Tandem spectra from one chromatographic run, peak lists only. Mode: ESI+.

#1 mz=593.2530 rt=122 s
Peak m/z: 110.0690,146.0629,148.0563,220.9324,249.0996,280.0298,288.1997,298.0032,322.7873,335.1276,350.2051,379.1597,407.1504,463.1800,492.1966,500.9662,517.1165,522.2114,523.2193,546.2122,549.2264,593.2536
height: 163,80,76,76,94,80,87,76,92,83,118,154,126,83,124,80,78,325,85,117,123,1000

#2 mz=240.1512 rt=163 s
Peak m/z: 88.9542,93.0453,93.0730,110.0726,120.0827,138.0669,142.0592,143.0441,154.0737,156.0753,158.0620,166.0623,169.1385,170.0887,174.0994,176.0721,178.0348,178.1354,179.1000,224.9243,233.1400,238.0217
height: 108,149,127,1000,141,101,117,100,100,183,112,98,132,109,196,104,96,132,104,98,152,135

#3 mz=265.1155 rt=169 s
Peak m/z: 91.0532,103.0567,104.0602,116.0665,117.0761,120.0804,130.0649,131.0689,133.0013,134.1178,143.0799,150.0635,156.0417,158.0646,177.0575,193.0270,194.0419,207.1432,224.0220,235.1203,244.1641,249.1405
height: 150,183,225,137,115,1000,119,157,119,114,134,103,97,148,99,97,126,119,106,104,156,101

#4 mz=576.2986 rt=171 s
Peak m/z: 101.0718,112.0781,120.0811,155.0931,175.1055,217.1223,226.1154,229.1532,235.1194,236.1308,244.1267,245.1288,266.1259,314.1694,315.1718,331.1584,332.1214,333.1297,363.1750,405.7139,428.2114,429.2111
height: 239,244,522,467,229,826,410,739,535,216,216,547,500,1000,237,679,318,276,319,251,664,329

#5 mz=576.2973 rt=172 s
Peak m/z: 110.0726,120.0815,121.0843,185.0947,217.1191,226.1186,229.1544,235.1205,236.1234,245.1291,249.0980,259.1311,266.1234,312.1919,314.1709,315.1666,331.1587,363.1746,376.1872,405.7151,428.2131,429.2190
height: 153,318,151,167,747,339,471,139,294,325,163,217,501,138,1000,164,215,264,199,150,394,187

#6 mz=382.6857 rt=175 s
Peak m/z: 84.0440,101.0722,110.0719,111.0750,155.0940,155.1220,166.0601,191.0749,195.0761,207.1232,217.1191,235.1184,237.1240,238.1259,248.1084,249.0970,259.1311,266.1229,315.1527,345.1711,346.1561,363.1783
height: 199,115,1000,115,319,105,160,126,130,116,203,222,126,94,106,309,312,471,161,140,114,203

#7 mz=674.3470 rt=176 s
Peak m/z: 115.0885,135.0032,143.1131,147.0789,148.0781,172.0309,173.1303,174.0889,233.1252,244.1291,245.1277,261.1219,268.1639,281.1520,287.1045,327.0405,407.2033,475.8088,504.2433,505.2458,583.2437,622.0231
height: 102,106,83,129,86,86,80,87,139,1000,282,109,130,84,89,87,132,87,101,91,84,82

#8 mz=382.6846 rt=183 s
Peak m/z: 84.0476,101.0731,110.0724,116.0733,155.0935,166.0612,167.0811,181.0980,207.1243,217.1175,219.1063,235.1168,237.1265,244.1669,249.0972,259.1367,266.1231,301.1506,315.1518,328.1398,345.1696,363.1746
height: 141,190,1000,98,561,161,86,88,236,229,173,194,103,129,242,265,564,88,104,84,89,164

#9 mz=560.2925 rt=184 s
Peak m/z: 101.0719,110.0721,143.0822,168.0653,181.0607,203.1012,208.0998,213.0904,217.1180,218.1216,219.1243,231.0955,231.1320,232.0910,256.1675,281.8891,292.7487,330.2515,414.1733,425.0660,445.2598,471.1373
height: 106,115,143,192,109,443,120,109,1000,242,166,621,132,115,109,109,123,118,116,123,108,113

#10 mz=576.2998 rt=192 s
Peak m/z: 110.0723,120.0804,155.0921,166.0615,215.1398,217.0807,217.1208,218.1215,219.1314,226.1175,235.1191,245.1263,266.1243,314.1703,315.1682,331.1610,345.1648,363.1767,419.7185,428.2131,500.2341,573.3094
height: 173,319,198,132,235,119,731,161,152,209,426,203,426,1000,423,342,140,231,110,394,230,140

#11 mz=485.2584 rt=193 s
Peak m/z: 84.0470,86.0987,120.0778,132.1033,147.0801,159.0756,169.1337,183.0778,183.1483,184.1514,197.1285,198.1329,211.1447,217.1302,243.1331,244.1307,268.1653,272.1586,310.2112,341.1766,387.2220,388.2265
height: 123,133,88,390,70,84,236,86,447,98,1000,149,241,98,498,217,150,91,110,92,376,98

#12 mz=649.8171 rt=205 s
Peak m/z: 110.0727,165.0785,193.1084,195.1124,217.1176,218.1217,221.1054,235.1185,285.0989,296.1585,314.1698,315.1743,332.1366,356.1660,363.1743,388.1648,388.6686,391.1704,413.1576,541.7645,573.3177,649.8099
height: 96,78,83,79,540,115,185,111,158,117,1000,215,92,124,159,237,102,110,148,119,82,82

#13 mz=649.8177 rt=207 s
Peak m/z: 110.0725,183.1514,195.1147,217.1187,218.1199,221.1000,266.1239,285.1015,314.1691,315.1693,332.6538,363.1730,372.1467,388.1639,391.1698,413.1569,414.1570,479.2395,573.3101,574.3055,647.2704,647.3901
height: 146,107,125,662,96,157,95,263,1000,200,92,191,119,517,150,204,102,104,110,100,121,99

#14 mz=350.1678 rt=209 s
Peak m/z: 84.0849,86.0970,110.0714,120.0814,126.0318,136.0802,144.1219,146.0628,147.1097,151.0464,175.0864,199.1452,205.0959,227.0090,233.0927,251.0990,252.1026,270.7799,285.0963,302.1907,331.9661,350.1663
height: 155,117,164,201,155,170,113,189,128,114,107,107,185,121,277,1000,302,104,111,103,103,894

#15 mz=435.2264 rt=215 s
Peak m/z: 86.0994,110.0718,124.1129,130.0314,141.1027,148.0426,152.1084,169.1338,181.0968,197.1277,217.1186,221.1030,233.1313,234.1346,254.1487,261.1256,266.1254,285.1003,298.1750,310.1411,318.1495,413.1624
height: 130,217,122,118,217,159,143,954,81,108,131,108,1000,182,121,308,83,83,633,80,147,113

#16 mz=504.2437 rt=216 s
Peak m/z: 98.0654,110.0714,118.0855,136.0733,173.1254,183.1121,185.1272,207.1103,215.1425,217.1256,229.1569,244.1306,249.0930,266.1302,267.0987,303.1242,313.1049,314.1098,315.1352,321.1324,331.1168,423.1919
height: 140,209,164,178,164,258,205,221,229,162,194,248,199,146,264,503,388,153,201,148,1000,221

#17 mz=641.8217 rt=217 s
Peak m/z: 110.0720,166.0608,207.1236,217.1180,218.1224,235.1176,266.1250,269.1058,294.1196,314.1698,315.1703,324.6555,363.1763,380.1676,380.6728,391.1704,397.1637,429.2061,430.2117,485.2370,573.3134,631.2751
height: 99,107,64,809,72,214,101,320,92,1000,176,58,219,137,80,95,321,296,104,77,114,84

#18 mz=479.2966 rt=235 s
Peak m/z: 110.0719,120.0795,126.0559,164.0688,178.1341,179.1399,181.0956,183.1465,195.0889,197.1306,206.1304,207.1210,223.0836,223.1559,224.1588,229.1565,230.1579,251.1488,252.1691,266.1840,379.1891,408.2229
height: 1000,180,169,120,504,127,144,214,322,406,139,126,201,966,203,226,146,384,143,224,199,122

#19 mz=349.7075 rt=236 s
Peak m/z: 86.0997,110.0727,116.0710,120.0819,130.0517,132.0817,143.1191,169.1348,171.1130,181.0973,183.1494,184.1518,197.1314,199.1083,211.1450,215.1374,217.1186,218.1237,251.1396,268.1635,312.1889,318.1625
height: 65,97,54,62,81,54,345,114,141,72,1000,144,68,129,320,106,352,71,77,69,196,62

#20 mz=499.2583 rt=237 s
Peak m/z: 110.0725,155.0929,181.0972,191.0815,199.1081,209.0914,217.1181,218.1209,266.1239,296.1606,302.1574,314.1690,315.1743,318.1569,346.1494,347.1525,363.1764,364.1805,446.2128,447.2165,474.2083,475.2102
height: 224,191,167,376,79,117,1000,96,206,94,72,534,104,122,542,91,434,143,309,69,771,291

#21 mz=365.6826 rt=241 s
Peak m/z: 84.0830,110.0730,120.0810,121.0891,126.0575,127.0874,129.1028,130.0650,130.0839,147.1111,167.0786,169.0629,173.1302,175.0900,176.1066,183.1487,184.1527,222.1219,226.1574,244.1655,247.1658,363.1629
height: 704,1000,389,237,230,235,275,245,345,237,209,235,338,311,218,211,254,230,277,281,258,273

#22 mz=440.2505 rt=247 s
Peak m/z: 101.0755,110.0725,129.1021,130.0509,142.1251,147.0773,148.0771,169.1334,185.1645,197.1305,203.1149,208.1031,215.1397,226.1581,227.1032,235.1176,244.1287,245.1310,253.1576,306.1070,335.1689,395.1409
height: 131,194,154,133,178,487,127,215,127,139,103,88,148,89,158,95,1000,175,86,95,86,89

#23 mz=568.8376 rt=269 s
Peak m/z: 84.0833,115.0870,129.1025,133.0606,169.1337,183.1492,197.1280,198.1243,213.0868,226.1187,227.1213,230.1137,231.1162,242.1482,243.1381,339.2008,340.2018,371.1883,468.2437,469.2469,553.3318,567.3134
height: 36,70,86,101,48,62,35,120,198,551,68,1000,144,38,42,242,51,41,322,72,45,38

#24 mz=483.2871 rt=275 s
Peak m/z: 86.0978,98.0614,126.0555,167.1176,169.1328,183.1494,195.1134,211.1443,212.1457,215.1393,216.1425,230.1143,294.1800,308.1958,309.1990,312.1913,329.2169,391.2332,409.2440,421.2772,426.2694,440.2504
height: 57,59,75,53,70,293,92,298,54,1000,125,54,61,126,48,79,45,114,83,40,55,62

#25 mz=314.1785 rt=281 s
Peak m/z: 110.0739,120.0816,121.0836,127.0875,132.0802,148.0724,151.1013,155.0828,158.0995,165.0774,166.0981,178.1333,217.1335,218.1364,227.1172,229.1500,233.0942,245.1282,246.1330,252.1288,257.1248,302.1511
height: 34,378,38,105,36,34,25,195,32,40,54,36,1000,236,42,60,33,367,57,42,27,80

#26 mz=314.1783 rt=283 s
Peak m/z: 103.0564,116.0692,120.0531,120.0815,121.0841,127.0862,130.0668,132.0816,141.1016,155.0831,156.0768,166.1000,171.1147,175.0822,217.1331,218.1363,225.1366,229.1493,245.1291,246.1297,261.1677,302.1487
height: 82,78,63,523,57,167,59,74,60,193,69,179,69,61,1000,160,60,95,316,130,80,108

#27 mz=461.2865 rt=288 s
Peak m/z: 110.0718,120.0823,155.0814,169.1332,178.1335,183.1487,184.1515,185.1648,195.1115,212.1430,217.1344,223.1526,229.1543,230.1559,235.0819,244.1664,245.1290,251.1466,344.1482,372.1413,373.1331,438.2703
height: 1000,498,360,238,304,490,207,324,231,205,249,394,630,296,796,199,375,251,480,945,228,202

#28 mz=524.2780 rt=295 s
Peak m/z: 120.0817,126.0560,171.1500,195.1122,199.1440,217.1336,245.1168,342.1808,358.2121,376.6812,377.1835,395.1531,425.2096,425.7097,426.2125,427.2697,455.2640,472.2892,480.2571,486.2688,508.2385,509.2454
height: 222,116,1000,103,238,325,405,178,84,507,192,97,853,376,146,82,213,119,194,96,306,83

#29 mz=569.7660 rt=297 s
Peak m/z: 136.0765,169.1334,197.1303,217.1340,235.1434,245.1283,310.1467,394.1936,398.6720,441.2133,441.7140,442.2170,473.2751,475.7245,512.2473,512.7452,525.2588,525.7599,526.2614,561.2503,561.7523,569.7657
height: 507,115,122,172,164,116,135,285,102,947,487,137,203,141,99,154,1000,561,234,237,161,263

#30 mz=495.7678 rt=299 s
Peak m/z: 96.0824,120.0685,120.0819,136.0766,146.0973,155.0826,183.1513,211.1423,213.1228,217.1334,226.1176,229.1579,235.1431,240.1727,243.1499,245.1286,252.1338,263.1406,268.1645,337.2225,365.2184,399.2020
height: 275,222,201,1000,402,415,264,260,198,659,181,234,365,172,381,485,198,223,168,296,196,379

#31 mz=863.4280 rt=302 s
Peak m/z: 120.0802,141.1026,169.0968,169.1311,197.1295,226.1175,227.1024,245.1277,326.1706,339.1999,428.2126,456.2800,473.2381,542.2580,548.2700,549.2733,624.2473,641.3298,642.3312,652.4008,788.3935,863.4266
height: 127,114,173,160,115,224,458,126,483,125,144,339,132,117,532,211,151,182,114,211,114,1000

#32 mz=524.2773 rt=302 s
Peak m/z: 110.0715,116.0733,120.0824,169.1338,183.1487,185.1662,199.1066,211.1447,212.1062,213.1580,217.1361,223.1556,229.1530,244.1279,245.1257,251.1492,252.1402,266.1224,382.1883,395.1887,406.2099,441.2416
height: 481,414,281,234,381,304,361,371,234,232,260,215,1000,421,509,219,325,210,289,202,314,247

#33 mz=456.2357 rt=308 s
Peak m/z: 91.0555,119.0499,120.0813,136.0764,137.0797,155.0822,195.0751,199.1230,217.1325,229.1540,235.1442,245.1286,263.1402,286.1737,292.1262,293.1290,383.2272,393.1884,405.2091,406.2144,439.1942,440.1985
height: 33,51,30,1000,103,42,41,21,62,84,182,41,24,26,109,27,48,43,83,33,115,46

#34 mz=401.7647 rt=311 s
Peak m/z: 86.0988,110.0729,111.0763,138.0681,166.0632,178.1353,183.1504,190.1344,211.1452,223.1566,224.1597,229.1558,233.1409,234.1247,251.1514,252.1543,261.1365,279.1460,346.2239,364.2355,365.2374,376.1985
height: 50,667,40,82,452,254,160,43,88,448,54,386,147,415,1000,214,159,142,75,352,104,261

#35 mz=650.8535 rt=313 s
Peak m/z: 133.0638,136.0769,155.0827,169.1335,173.1299,183.1510,201.1244,211.1454,213.0882,215.1391,217.1351,227.1057,229.1558,230.1144,244.1297,245.1271,252.1381,300.1901,325.1853,337.2235,365.2186,376.2238
height: 139,243,275,211,380,485,361,301,325,132,297,127,274,1000,415,148,133,282,130,518,298,152

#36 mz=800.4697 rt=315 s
Peak m/z: 183.1506,199.1108,211.1454,217.1341,221.1038,227.1039,229.1557,230.1599,244.1298,249.0996,334.1902,344.1824,362.1832,363.1857,439.2923,459.2343,475.2655,544.3256,572.3217,573.3237,588.3096,800.4713
height: 330,135,296,148,161,122,1000,162,190,531,187,219,947,204,336,203,239,202,423,182,154,523

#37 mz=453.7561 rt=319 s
Peak m/z: 110.0716,120.0818,136.0773,138.1276,148.0747,155.0824,169.0741,183.1494,188.1453,211.1434,213.0890,217.1330,223.1564,229.1545,230.1120,233.1363,247.1536,251.1497,285.1944,286.2027,313.1912,358.2100
height: 981,326,490,667,432,609,251,400,309,512,320,284,330,920,743,293,271,529,1000,349,520,312

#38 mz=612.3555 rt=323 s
Peak m/z: 120.0815,169.1338,171.1495,195.1128,197.1281,199.1080,199.1435,200.1484,217.1340,227.1024,229.1176,245.1270,298.2109,342.1806,344.1803,358.2099,427.2689,455.2638,472.2892,555.3281,583.3221,584.3230
height: 292,138,788,174,155,498,1000,168,256,582,442,417,145,466,663,164,236,460,219,164,604,253

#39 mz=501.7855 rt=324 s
Peak m/z: 110.0708,120.0804,127.0861,136.0762,155.0820,183.1498,184.1501,185.1651,211.1449,213.1618,217.1324,223.1535,229.1541,230.1583,235.1498,245.1274,251.1473,261.1216,286.1761,308.1928,383.2261,399.2338
height: 241,212,88,266,188,215,113,270,123,102,349,213,1000,162,89,183,177,150,115,90,169,101

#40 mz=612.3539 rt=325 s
Peak m/z: 120.0823,171.1495,183.1480,195.1132,199.1077,199.1436,211.1435,215.1400,217.1324,223.1522,227.1009,229.1183,229.1539,230.1165,326.1705,342.1791,344.1803,427.2717,455.2624,486.2641,583.3201,584.3259
height: 452,943,390,313,883,946,283,263,569,320,1000,421,733,278,314,723,735,350,463,336,985,472

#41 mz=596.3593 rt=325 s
Peak m/z: 110.0735,120.0810,130.0518,136.0773,147.0775,169.1339,171.1529,183.1480,185.1679,197.1283,211.1445,215.1423,217.1330,226.1183,227.1025,229.1543,244.1272,245.1275,342.1770,344.1927,441.2491,554.3337
height: 138,159,141,122,455,233,133,136,125,210,133,152,174,152,183,305,1000,412,302,190,365,211

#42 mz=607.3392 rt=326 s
Peak m/z: 120.0817,127.0860,136.0765,155.0811,169.1365,171.1489,183.1492,212.1017,217.1313,229.1187,229.1527,230.1130,235.1427,245.1265,246.1423,247.1278,252.1349,263.1368,337.2227,343.1963,344.1835,365.2176
height: 300,255,953,307,254,266,904,461,924,350,651,276,300,758,264,301,432,397,1000,596,488,850

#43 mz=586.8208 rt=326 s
Peak m/z: 110.0720,116.0691,120.0818,126.0569,169.1332,171.1503,183.1497,195.1118,197.1300,199.1056,209.0923,211.1456,217.1339,219.1489,227.1051,229.1556,245.1144,246.1127,247.1427,342.1801,455.2636,583.3204
height: 273,238,1000,349,342,324,272,276,242,331,250,330,568,439,339,490,789,264,240,651,392,354

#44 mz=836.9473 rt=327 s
Peak m/z: 119.0813,169.1326,183.1485,197.1281,211.1451,213.0894,227.1022,229.1532,230.1147,230.1616,231.1151,244.1278,296.1957,298.1724,310.2141,331.1615,344.1801,423.2954,583.3239,611.3509,724.4355,725.4249
height: 345,293,292,513,349,172,283,291,817,176,188,778,319,311,240,589,1000,191,228,250,378,174

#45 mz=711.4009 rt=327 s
Peak m/z: 120.0810,169.1338,197.1281,199.1077,227.1024,229.1174,245.1253,247.1286,296.1950,298.1754,342.1796,344.1806,345.1839,397.2434,427.2679,455.2627,478.3014,496.3108,497.3142,555.3275,583.3224,584.3261
height: 75,72,76,437,583,283,81,97,105,296,162,1000,173,328,70,147,67,236,75,68,346,113

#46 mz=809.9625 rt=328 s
Peak m/z: 126.0562,169.1339,195.1136,197.1292,200.1398,211.1441,215.1391,228.1336,229.1543,263.1386,264.1413,308.1958,360.1913,361.1936,362.1971,391.2326,409.2436,459.2582,537.3018,620.3364,638.3496,639.3500
height: 23,28,40,43,56,28,29,41,28,398,76,43,1000,250,35,20,37,35,33,39,80,26

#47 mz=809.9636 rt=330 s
Peak m/z: 126.0563,195.1133,197.1287,200.1395,228.1340,229.1540,263.1389,264.1423,296.1950,308.1979,360.1909,361.1935,362.1991,409.2414,459.2570,537.3049,620.3350,638.3499,639.3551
height: 26,62,26,84,38,20,485,77,27,25,1000,221,32,46,28,40,29,77,22

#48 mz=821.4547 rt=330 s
Peak m/z: 169.1308,195.1138,200.1393,213.1229,228.1341,229.1547,244.1273,245.1146,263.1388,264.1406,296.1978,326.2087,337.2190,360.1906,361.1945,362.1948,365.2175,382.1730,707.3907,707.8922,708.3915,708.8909
height: 60,92,264,57,117,180,127,60,436,70,55,54,61,1000,280,56,70,82,358,338,152,100

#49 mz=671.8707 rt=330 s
Peak m/z: 120.0816,169.1342,183.1507,197.1279,198.1316,199.1093,211.1459,215.1376,229.1161,229.1540,244.1297,245.1292,296.1968,297.1974,326.1647,344.1802,395.2643,455.2573,474.7435,527.2788,574.3254,583.3157
height: 238,545,458,1000,343,231,194,180,280,292,191,210,604,292,197,408,206,203,187,194,267,179

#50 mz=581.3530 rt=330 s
Peak m/z: 110.0725,136.0767,137.0783,147.0785,183.1494,211.1436,223.1552,229.1540,230.1555,231.1253,235.1435,244.1288,251.1501,252.1500,263.1383,279.1453,308.1966,348.2016,360.1884,392.2272,461.2848,462.2855
height: 277,397,114,91,373,270,186,1000,140,190,305,194,171,87,94,101,102,174,106,115,219,85

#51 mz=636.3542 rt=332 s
Peak m/z: 120.0813,126.0538,166.0852,171.1480,183.1482,199.1066,199.1439,211.1457,217.1331,227.1033,229.1552,245.1279,246.1322,292.1660,342.1805,358.2101,427.2683,455.2634,472.2907,491.2498,583.3214,584.3274
height: 1000,144,358,270,206,422,188,169,185,709,214,196,148,174,366,163,190,304,153,148,809,304

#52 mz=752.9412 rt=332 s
Peak m/z: 126.0557,183.1478,197.1274,211.1437,215.1348,227.1045,229.1541,230.1142,244.1307,245.1258,263.1378,264.1405,283.2018,308.1956,311.1961,360.1900,361.1936,424.2791,523.3488,551.2427,638.3533,751.4354
height: 49,64,62,88,85,51,114,101,48,46,641,52,53,100,149,1000,309,104,65,48,59,64

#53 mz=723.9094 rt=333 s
Peak m/z: 110.0731,116.0722,120.0807,136.0756,183.1488,211.1441,217.1335,218.1361,229.1548,235.1439,236.1455,245.1270,251.1464,263.1391,264.1419,308.1850,337.2246,360.1897,502.2768,535.8112,615.3580,616.3595
height: 106,222,115,558,210,197,1000,147,461,370,119,345,118,216,104,116,115,108,266,100,397,120

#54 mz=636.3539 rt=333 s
Peak m/z: 116.0721,120.0821,136.0753,166.0850,169.1348,183.1474,185.1645,197.1259,211.1406,213.1608,217.1352,226.1194,227.1025,229.1533,233.1266,245.1278,261.1192,373.1864,376.1838,455.2627,486.2690,583.3204
height: 489,452,362,399,456,471,287,298,308,243,409,958,416,828,529,248,277,1000,313,365,392,279

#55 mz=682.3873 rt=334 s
Peak m/z: 115.0882,147.0769,169.1334,173.1279,183.1478,197.1296,199.1061,201.1209,211.1449,226.1176,229.1523,230.1117,245.1298,263.1404,296.1954,313.1466,340.1590,341.1770,360.1901,361.1932,409.2452,453.2452
height: 157,157,206,168,451,337,162,175,179,339,348,198,255,739,331,186,384,163,1000,343,169,536

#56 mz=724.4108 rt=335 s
Peak m/z: 116.0713,136.0764,183.1495,200.1398,211.1461,212.1014,217.1338,228.1335,229.1543,235.1454,244.1300,245.1275,251.1471,263.1371,326.2069,340.1579,360.1930,365.2140,512.2867,592.8351,593.3448,615.3589
height: 232,423,198,161,287,113,392,112,1000,285,114,266,137,180,124,137,137,128,110,103,163,120

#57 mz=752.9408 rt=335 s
Peak m/z: 126.0564,183.1503,212.1423,213.1270,215.1376,217.1350,229.1559,244.1286,245.1186,263.1385,264.1412,308.1939,326.2086,337.2211,360.1903,361.1932,383.2281,413.2558,424.2784,537.3071,620.3456,707.3104
height: 125,234,174,104,184,113,268,148,94,589,189,89,143,181,1000,275,91,108,118,88,96,108

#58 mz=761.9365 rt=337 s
Peak m/z: 130.0506,147.0780,155.0816,169.1344,185.1667,197.1286,211.1408,217.1330,226.1182,227.1065,229.1547,230.1579,244.1291,245.1285,263.1430,286.1749,310.2110,325.1853,337.2219,360.1901,383.2285,399.1984
height: 102,212,145,147,103,173,131,151,219,94,1000,137,855,235,92,165,256,188,147,237,516,87

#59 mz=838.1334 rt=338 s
Peak m/z: 120.0817,169.1330,197.1270,226.1194,245.1134,246.1154,296.1958,340.1624,342.1789,425.2475,453.2442,454.2421,455.2622,555.3283,583.3198,584.3295,635.3463,638.3485,653.3605,821.4182,822.4198,827.4273
height: 54,62,95,93,1000,108,67,112,131,50,124,54,128,66,193,72,50,72,102,132,66,95

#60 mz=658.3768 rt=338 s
Peak m/z: 120.0816,167.1187,169.1340,183.1495,195.1116,197.1304,211.1460,217.1338,229.1522,245.1147,246.1203,342.1818,358.2120,427.2671,440.2472,455.2650,472.2921,486.2727,583.3211,584.3290,638.3433,650.3832
height: 171,109,102,171,117,131,146,156,108,1000,130,250,88,141,94,240,108,128,318,150,130,95

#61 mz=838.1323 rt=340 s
Peak m/z: 120.0799,183.1492,197.1254,199.1405,217.1330,229.1546,245.1123,246.1191,340.1581,342.1799,453.2467,455.2668,457.2043,522.2685,583.3206,584.3173,653.3638,793.4142,794.4241,821.4189,822.4220,827.4295
height: 227,212,139,118,160,214,1000,202,203,226,179,182,147,129,298,152,277,193,136,583,184,133

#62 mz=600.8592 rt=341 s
Peak m/z: 86.0991,110.0726,120.0813,127.0866,136.0773,155.0820,183.1490,211.1452,217.1339,223.1534,229.1548,230.1586,245.1273,251.1487,279.1451,286.1740,312.1513,348.1999,370.2083,383.2270,392.2292,461.2871
height: 72,160,56,199,57,211,202,83,152,155,1000,135,86,88,85,87,66,132,76,119,55,87

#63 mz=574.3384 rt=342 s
Peak m/z: 141.1014,155.1158,183.1487,188.1068,195.1140,196.1355,211.1419,215.1381,216.1434,229.1535,230.1109,268.2007,269.2009,280.2000,296.1985,308.1970,316.1846,326.2083,343.7136,391.2319,409.2382,537.3080
height: 69,116,80,66,127,74,182,1000,110,146,110,240,69,73,126,194,90,77,73,70,93,76

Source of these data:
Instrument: maxis
Preparation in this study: Untargeted reversed-phase C18 HRLC-MS/MS on a Bruker maxis instrument.
This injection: run type: medium control; medium: CA-MHB
Title: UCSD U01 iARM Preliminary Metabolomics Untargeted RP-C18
